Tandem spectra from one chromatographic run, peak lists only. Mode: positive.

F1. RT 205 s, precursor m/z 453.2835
453.2820 <100%>
451.2638 <26%>
435.2684 <8%>
435.2415 <8%>
396.1017 <7%>
393.2216 <9%>
373.2012 <9%>
365.1906 <7%>
363.0531 <9%>
350.0840 <7%>
307.1861 <8%>
290.9904 <6%>
259.0219 <7%>
239.1322 <9%>
189.0526 <10%>
188.0254 <7%>
184.0732 <7%>
179.0741 <7%>
161.1051 <7%>
130.0184 <7%>
119.9702 <7%>
94.0740 <7%>

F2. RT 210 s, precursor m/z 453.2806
453.2816 <100%>
451.2654 <57%>
451.2271 <21%>
433.2548 <7%>
351.1703 <8%>
291.1582 <7%>
291.1335 <7%>
266.1744 <7%>
252.1372 <12%>
217.9382 <7%>
213.1085 <6%>
208.0686 <7%>
203.1429 <6%>
181.0497 <10%>
179.0983 <7%>
179.0370 <7%>
165.1213 <6%>
157.0964 <8%>
147.1187 <7%>
137.0577 <8%>
128.9558 <7%>
121.0986 <7%>

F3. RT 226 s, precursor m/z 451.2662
451.2656 <100%>
449.2489 <40%>
432.2418 <10%>
393.2199 <15%>
349.1978 <13%>
335.1792 <35%>
327.7527 <10%>
285.0322 <17%>
279.1534 <11%>
251.1277 <17%>
190.1120 <10%>
189.1129 <14%>
163.1107 <12%>
163.0421 <11%>
151.0388 <10%>
149.0596 <15%>
134.1033 <10%>
130.0571 <9%>
123.0798 <11%>
95.0714 <10%>
87.0425 <10%>
81.0604 <11%>

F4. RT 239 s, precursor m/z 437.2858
437.2862 <100%>
435.2675 <57%>
435.2421 <46%>
419.2844 <25%>
377.2334 <13%>
308.1819 <10%>
286.1799 <10%>
251.1228 <11%>
245.1252 <12%>
235.0540 <10%>
208.0658 <10%>
185.1312 <10%>
181.0543 <9%>
175.1096 <11%>
169.0492 <10%>
159.0592 <9%>
151.0356 <12%>
133.0981 <10%>
111.0427 <10%>
110.0732 <9%>
107.0826 <12%>
90.0464 <10%>

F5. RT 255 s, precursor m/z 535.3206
535.3191 <100%>
533.3052 <24%>
518.3217 <18%>
517.3125 <13%>
479.2892 <13%>
463.2751 <13%>
421.2583 <11%>
420.2413 <11%>
419.2412 <11%>
393.1812 <12%>
379.2102 <11%>
345.1792 <11%>
345.1311 <10%>
333.1103 <15%>
320.1561 <11%>
249.1478 <11%>
231.1259 <10%>
203.0660 <11%>
183.0668 <10%>
180.0809 <11%>
127.1214 <11%>
103.0334 <10%>

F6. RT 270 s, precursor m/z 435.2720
435.2715 <100%>
433.2566 <17%>
433.2226 <6%>
417.2590 <7%>
392.2076 <4%>
345.1646 <5%>
251.1261 <6%>
245.1399 <6%>
227.1293 <9%>
225.1644 <4%>
215.1453 <5%>
209.0779 <7%>
182.0525 <5%>
181.0115 <5%>
161.1052 <5%>
158.1060 <5%>
145.0678 <5%>
136.0824 <4%>
135.1062 <6%>
119.0846 <13%>
107.0831 <4%>
97.0643 <5%>

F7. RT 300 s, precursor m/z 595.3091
595.3085 <100%>
593.3350 <18%>
479.1790 <11%>
477.3194 <9%>
437.2562 <11%>
437.2067 <10%>
409.2235 <19%>
407.2427 <11%>
407.2056 <29%>
387.2373 <9%>
337.1571 <13%>
283.1494 <13%>
267.1172 <10%>
227.1308 <16%>
211.0956 <11%>
209.0809 <17%>
205.1544 <8%>
199.0950 <11%>
193.0864 <12%>
189.1269 <18%>
173.1059 <9%>
165.0905 <12%>

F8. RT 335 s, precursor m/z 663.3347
663.3348 <100%>
661.4014 <11%>
661.3556 <14%>
475.2337 <32%>
453.2496 <15%>
437.2136 <12%>
415.2350 <12%>
355.1625 <11%>
337.1681 <15%>
329.1605 <12%>
249.1081 <24%>
233.1346 <12%>
228.1325 <12%>
227.1294 <29%>
211.0950 <15%>
193.1168 <12%>
189.1149 <12%>
184.0770 <21%>
163.1115 <12%>
125.0986 <13%>
99.0402 <14%>
93.0666 <11%>

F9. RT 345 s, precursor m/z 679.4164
679.4131 <100%>
677.3707 <100%>
515.3267 <12%>
475.2378 <12%>
433.2366 <12%>
409.3147 <12%>
355.2187 <14%>
307.1513 <12%>
249.1066 <31%>
229.1261 <12%>
227.1238 <17%>
201.1268 <14%>
184.0742 <16%>
177.1340 <11%>
175.1070 <11%>
167.1049 <14%>
151.1098 <12%>
147.1064 <11%>
135.0783 <12%>
125.0969 <14%>
121.0676 <13%>
109.0990 <16%>

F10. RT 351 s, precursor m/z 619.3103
619.3080 <100%>
617.2780 <6%>
585.3304 <5%>
558.0223 <11%>
540.0099 <29%>
499.3645 <7%>
477.9891 <11%>
475.9873 <7%>
415.9798 <6%>
415.2320 <11%>
413.9753 <5%>
401.2145 <5%>
397.2188 <5%>
393.9654 <12%>
351.9673 <6%>
245.1386 <6%>
227.1282 <20%>
189.1114 <7%>
175.1491 <6%>
165.0929 <6%>
144.0908 <5%>
93.0684 <7%>

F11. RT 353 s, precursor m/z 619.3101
619.3094 <100%>
617.3632 <7%>
567.3087 <7%>
540.0059 <24%>
475.9969 <7%>
459.2414 <7%>
455.9914 <14%>
431.2518 <7%>
415.9695 <9%>
414.9484 <6%>
413.9758 <7%>
399.2205 <8%>
397.2774 <8%>
397.2224 <10%>
293.2069 <8%>
245.1442 <8%>
227.1275 <16%>
213.1069 <8%>
159.1160 <6%>
153.0915 <11%>
117.0953 <7%>
107.0881 <6%>

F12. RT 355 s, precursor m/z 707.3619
707.3614 <100%>
705.4362 <10%>
705.3732 <10%>
523.3190 <10%>
503.2983 <10%>
449.3055 <10%>
445.2580 <9%>
437.1992 <10%>
395.1983 <10%>
365.2247 <11%>
265.1806 <10%>
255.1020 <10%>
245.1413 <21%>
241.1411 <12%>
227.1275 <15%>
189.1137 <11%>
173.1334 <12%>
167.1062 <10%>
160.1207 <9%>
123.1163 <10%>
111.0788 <12%>
109.1030 <13%>

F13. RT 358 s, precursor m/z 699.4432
699.4417 <100%>
697.3982 <18%>
696.3763 <5%>
682.4290 <6%>
605.4235 <41%>
600.4684 <9%>
461.3271 <6%>
341.2703 <6%>
291.1910 <6%>
287.1666 <6%>
281.1824 <6%>
266.1222 <6%>
263.1612 <8%>
242.2776 <5%>
227.1280 <12%>
225.1085 <6%>
184.0770 <5%>
155.1097 <5%>
135.0876 <6%>
131.0880 <6%>
123.0799 <7%>
99.0509 <5%>

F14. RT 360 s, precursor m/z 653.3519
653.3492 <100%>
651.3896 <18%>
650.3696 <9%>
609.3236 <19%>
473.3567 <8%>
466.2486 <20%>
465.2479 <28%>
449.3003 <9%>
437.2169 <16%>
339.1572 <9%>
241.1661 <9%>
239.1296 <12%>
238.1111 <8%>
229.1653 <10%>
227.1279 <11%>
217.1427 <8%>
211.0963 <9%>
195.1006 <10%>
153.0926 <9%>
140.0650 <10%>
135.1185 <12%>
125.0942 <10%>

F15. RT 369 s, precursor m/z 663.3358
663.3352 <100%>
661.4295 <6%>
649.3738 <4%>
543.3806 <4%>
475.2446 <4%>
465.2883 <5%>
457.2892 <4%>
413.2526 <4%>
397.2076 <5%>
391.2435 <4%>
385.2198 <4%>
383.1965 <5%>
289.1791 <4%>
265.1515 <4%>
245.1402 <4%>
227.1283 <10%>
202.1333 <4%>
199.1321 <4%>
189.1126 <4%>
184.0752 <9%>
153.0885 <7%>
95.0480 <10%>

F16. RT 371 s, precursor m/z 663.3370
663.3344 <100%>
661.4469 <29%>
661.3651 <11%>
593.4108 <11%>
543.3845 <11%>
487.3169 <11%>
475.2499 <13%>
437.3374 <10%>
369.2667 <11%>
367.2155 <10%>
304.7409 <10%>
245.1377 <10%>
241.1444 <10%>
227.1297 <19%>
189.1117 <18%>
184.0697 <12%>
167.1077 <10%>
157.0873 <10%>
135.0807 <16%>
131.0868 <10%>
109.1017 <10%>
107.0846 <16%>

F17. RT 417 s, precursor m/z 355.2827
355.2811 <100%>
324.3182 <6%>
321.1598 <8%>
308.3322 <6%>
294.3120 <8%>
262.2567 <7%>
251.2365 <9%>
215.1481 <9%>
203.1830 <7%>
177.1632 <8%>
169.0984 <8%>
141.0969 <8%>
135.1170 <19%>
133.1040 <9%>
123.1120 <7%>
97.0486 <8%>
95.0864 <10%>
93.0684 <8%>
81.0676 <8%>

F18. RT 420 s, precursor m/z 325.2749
280.1651 <5%>
187.2239 <20%>
186.2217 <100%>
184.2064 <18%>
157.0066 <5%>
141.0805 <4%>
123.0436 <5%>
117.0352 <4%>
110.9778 <4%>
109.1081 <5%>
109.0665 <4%>
107.0832 <6%>
79.0542 <5%>

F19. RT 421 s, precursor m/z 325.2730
265.1747 <4%>
187.2242 <9%>
186.2220 <100%>
184.2070 <8%>
165.0957 <5%>

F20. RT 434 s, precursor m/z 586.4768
568.4482 <60%>
567.4460 <40%>
467.4414 <35%>
451.3166 <34%>
371.2275 <39%>
366.3461 <36%>
365.1959 <48%>
335.2904 <34%>
335.1638 <45%>
321.2462 <36%>
257.1510 <41%>
213.1133 <45%>
203.1792 <39%>
190.1210 <40%>
180.1547 <37%>
177.1113 <68%>
139.0802 <33%>
133.0513 <45%>
109.1036 <45%>
97.1033 <60%>
89.0602 <100%>
71.0365 <33%>

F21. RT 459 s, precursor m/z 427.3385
427.3392 <100%>
425.4914 <12%>
424.4836 <12%>
409.3427 <9%>
405.2337 <8%>
325.3279 <10%>
324.3263 <9%>
311.2902 <12%>
297.2642 <7%>
295.1595 <7%>
245.0066 <7%>
226.9906 <7%>
189.1274 <6%>
183.1057 <9%>
140.1050 <7%>
135.1153 <8%>
131.0855 <7%>
128.0300 <9%>
113.0769 <8%>
105.1035 <7%>
95.0858 <7%>
95.0501 <8%>

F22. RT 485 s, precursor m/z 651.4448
651.4437 <100%>
649.4333 <18%>
648.4495 <5%>
631.4453 <5%>
491.3314 <10%>
463.3426 <11%>
455.3704 <5%>
441.3637 <5%>
415.2328 <5%>
396.2061 <9%>
395.2028 <17%>
332.2277 <5%>
269.2458 <7%>
269.1879 <5%>
266.1546 <5%>
255.2320 <5%>
212.0942 <5%>
211.0922 <8%>
185.1331 <4%>
167.1051 <5%>
125.0947 <6%>
98.1049 <5%>

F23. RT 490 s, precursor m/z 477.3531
477.3529 <100%>
475.3732 <7%>
429.3331 <6%>
389.2012 <6%>
365.2058 <7%>
298.3491 <14%>
227.0926 <10%>
219.1012 <7%>
187.1443 <7%>
179.1406 <8%>
171.0180 <8%>
159.1043 <9%>
149.0936 <8%>
135.1135 <7%>
124.0838 <8%>
121.1005 <8%>
107.0880 <12%>
97.0598 <6%>

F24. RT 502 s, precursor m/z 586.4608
377.3017 <45%>
347.2600 <56%>
333.1695 <72%>
307.1917 <63%>
293.1758 <90%>
275.1674 <52%>
263.1646 <100%>
257.1529 <52%>
233.1478 <46%>
233.1136 <68%>
209.1191 <57%>
195.1022 <60%>
183.1008 <41%>
177.0938 <43%>
167.1137 <60%>
157.0884 <52%>
153.0885 <57%>
135.1149 <43%>
121.1009 <44%>
111.1163 <46%>
111.0798 <40%>
109.0998 <51%>

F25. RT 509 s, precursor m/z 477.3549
477.3569 <100%>
475.3935 <10%>
435.4134 <7%>
431.3217 <7%>
415.3663 <5%>
414.3529 <7%>
381.3437 <8%>
307.1855 <7%>
303.1475 <7%>
298.3518 <6%>
270.3152 <10%>
227.0930 <7%>
159.1221 <7%>
153.0901 <6%>
151.0773 <7%>
109.0685 <7%>
101.0620 <9%>
93.0715 <6%>

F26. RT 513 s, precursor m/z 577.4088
577.4085 <100%>
575.4209 <16%>
574.4128 <11%>
338.8195 <7%>
318.1745 <9%>
317.1737 <24%>
308.1891 <9%>
307.1857 <16%>
297.2498 <9%>
295.1520 <9%>
293.1669 <8%>
283.2602 <8%>
263.1622 <14%>
239.1260 <25%>
237.1075 <14%>
227.2014 <16%>
209.0871 <11%>
175.1256 <10%>
149.1304 <7%>
135.1132 <9%>
125.0569 <8%>
123.0812 <9%>

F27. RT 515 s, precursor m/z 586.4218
411.3679 <100%>
349.2751 <51%>
333.1614 <49%>
293.1740 <70%>
283.2664 <80%>
275.1620 <46%>
269.2482 <68%>
263.1631 <86%>
255.2342 <50%>
249.1670 <50%>
227.1992 <52%>
213.0752 <46%>
211.0580 <49%>
195.1001 <72%>
168.1107 <47%>
167.1098 <100%>
149.0975 <47%>
139.0723 <48%>
135.0827 <50%>
125.0949 <70%>
119.0864 <59%>
97.0996 <55%>

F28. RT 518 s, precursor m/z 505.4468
503.3663 <100%>
503.2848 <77%>
394.3525 <49%>
335.1494 <52%>
305.2109 <56%>
298.2752 <55%>
291.2288 <56%>
263.1938 <53%>
249.1453 <58%>
219.1011 <67%>
191.1049 <49%>
181.1537 <53%>
149.1000 <50%>
127.0835 <50%>
121.1049 <52%>
119.0852 <49%>
117.0989 <56%>
117.0783 <50%>
111.0428 <47%>
97.1017 <53%>
85.1019 <50%>
80.9584 <53%>

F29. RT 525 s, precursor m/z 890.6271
890.6260 <100%>
888.6891 <2%>
888.5911 <1%>
887.6653 <2%>
887.6063 <3%>
886.6642 <3%>
307.2624 <2%>
230.2065 <1%>
229.2067 <8%>
228.2042 <19%>
227.2011 <28%>
177.1116 <1%>

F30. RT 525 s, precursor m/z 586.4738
586.4746 <100%>
479.3759 <4%>
396.3678 <5%>
395.3622 <5%>
354.3285 <4%>
333.2048 <6%>
317.1728 <8%>
311.2931 <3%>
305.1780 <5%>
303.1538 <5%>
301.1431 <3%>
283.2300 <4%>
277.1486 <4%>
269.2492 <4%>
237.1124 <4%>
233.1155 <3%>
221.2232 <5%>
159.1147 <3%>
121.1008 <4%>
111.0805 <4%>
109.1004 <3%>
97.0653 <4%>

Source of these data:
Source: Homo sapiens
Acquired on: maXis
Preparation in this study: Skin sampled with 50% ethanol-soaked cotton swabs, extracted with 100% methanol, internal standards sulfamethizole and sulfachloropyridazine; reverse-phase C18 LC-MS, ESI positive, maXis Impact HD.
Study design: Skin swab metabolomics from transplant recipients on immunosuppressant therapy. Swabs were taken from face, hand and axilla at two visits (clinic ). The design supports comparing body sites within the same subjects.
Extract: methanol 100%
Time: clinic visit
Clinical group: transplant recipients, chronic illness
Material: face skin swab
Treatment: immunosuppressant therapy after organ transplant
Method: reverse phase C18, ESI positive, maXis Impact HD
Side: Right
Study: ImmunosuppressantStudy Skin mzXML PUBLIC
